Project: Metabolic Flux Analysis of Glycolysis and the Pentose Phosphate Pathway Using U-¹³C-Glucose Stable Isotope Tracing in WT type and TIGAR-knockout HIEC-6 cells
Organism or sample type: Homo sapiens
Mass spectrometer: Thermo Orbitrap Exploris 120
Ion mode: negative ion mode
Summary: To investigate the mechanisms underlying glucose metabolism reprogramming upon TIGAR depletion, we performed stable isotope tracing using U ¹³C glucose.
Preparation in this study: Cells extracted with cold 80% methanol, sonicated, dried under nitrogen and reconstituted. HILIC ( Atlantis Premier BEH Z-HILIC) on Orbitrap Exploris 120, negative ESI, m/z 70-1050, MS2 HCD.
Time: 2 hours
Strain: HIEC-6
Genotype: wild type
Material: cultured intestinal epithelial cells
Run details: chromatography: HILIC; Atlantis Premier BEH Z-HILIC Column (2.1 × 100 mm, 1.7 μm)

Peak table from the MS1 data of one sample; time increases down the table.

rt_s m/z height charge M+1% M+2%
375 346.0557 1.9e5 - - -
376 197.8950 1.4e6 1 14 -
376 158.9391 8.6e5 - - -
376 682.8650 4.4e5 1 29 -
376 622.9271 4.3e5 - - -
376 625.9496 2.7e5 - - -
376 573.3985 2.1e5 - - -
376 567.9235 2.0e5 - - -
376 178.8842 1.4e6 - - -
376 280.9493 1.2e6 1 6 -
376 201.0255 1.0e6 1 15 16
376 296.8202 1.0e6 1 25 7
376 280.4504 7.5e5 1 13 7
376 584.8879 7.5e5 1 18 -
376 621.9293 6.4e5 - - -
376 481.9419 5.8e5 - - -
376 256.8617 5.5e5 - - -
376 218.9422 3.9e5 - - -
376 275.8722 3.5e5 1 21 -
376 583.8902 3.2e5 - - -
376 545.4318 3.2e5 2 103 -
376 426.8538 2.7e5 - - -
376 563.4058 2.5e5 - - -
376 573.8974 2.5e5 2 52 -
376 643.9112 2.2e5 - - -
376 264.4739 2.2e5 - - -
376 549.9398 2.0e5 1 26 -
376 556.4285 1.8e5 2 46 -
376 527.9704 1.4e6 1 14 5
376 511.0053 6.9e5 1 9 -
376 392.9033 6.7e5 1 15 10
376 194.9008 6.4e5 - - -
376 427.8515 4.7e5 - - -
376 562.4073 4.1e5 - - -
376 410.9139 3.4e5 1 22 -
376 609.9608 3.1e5 1 31 -
376 556.4235 2.1e5 2 40 -
376 605.9131 2.1e5 - - -
376 500.9502 2.0e5 1 31 -
376 266.9090 1.9e5 - - -
377 134.0472 1.8e6 - - -
377 263.4753 1.2e6 2 19 -
377 191.0198 1.2e6 1 9 -
377 178.8843 1.2e6 - - -
377 482.9395 7.4e5 - - -
377 533.9484 2.8e5 2 92 -
377 133.0143 4.2e5 - - -
377 516.9731 3.9e5 2 38 -
377 281.4478 3.2e5 - - -
377 549.9525 3.1e5 - - -
377 623.9244 2.1e5 - - -
377 527.9580 5.3e5 - - -
377 111.0088 4.8e5 - - -
377 625.9337 2.8e5 1 24 -
377 659.8854 2.3e5 - - -
377 427.0258 2.3e5 - - -
377 644.9091 2.0e5 - - -
377 481.9978 7.1e5 - - -
377 316.7791 5.8e5 1 33 -
378 158.9391 1.0e6 - - -
378 481.0003 7.3e5 - - -
378 525.0058 2.1e5 - - -
378 141.0169 7.9e5 - - -
378 482.9952 2.9e5 1 22 21
378 437.9916 1.5e6 1 14 6
378 229.0466 4.1e5 - - -
378 447.0626 4.0e5 - - -
378 346.9823 2.4e5 - - -
378 666.8913 1.9e5 - - -
378 168.9893 8.1e5 - - -
379 78.9590 1.8e6 - - -
379 136.8917 1.7e6 - - -
379 360.0483 2.3e5 - - -
379 386.0334 7.6e5 1 10 11
380 136.8918 1.8e6 - - -
380 134.0472 8.4e5 - - -
381 158.9391 6.7e5 - - -
381 99.9257 3.7e5 - - -
381 350.8605 2.6e5 - - -
382 135.8948 7.6e5 1 9 -
382 271.0572 4.3e5 1 13 -
383 388.9930 5.4e5 1 11 -
383 403.0084 3.1e5 1 11 -
383 261.0728 2.4e5 1 18 -
383 376.0432 1.2e6 1 10 5
383 158.9391 8.3e5 - - -
383 316.8900 3.3e5 - - -
383 199.8510 8.6e5 - - -
383 409.9810 6.3e5 - - -
383 410.9784 3.1e5 - - -
383 731.1120 2.1e5 1 20 -
383 398.0251 4.9e5 1 9 -
384 411.9760 2.1e5 - - -
384 141.0169 1.1e6 - - -
384 194.9011 2.1e5 - - -
384 177.9031 3.6e5 - - -
384 610.0900 2.7e5 - - -
384 101.0608 2.0e5 - - -
385 114.9342 5.4e5 - - -
385 132.9002 3.6e5 - - -
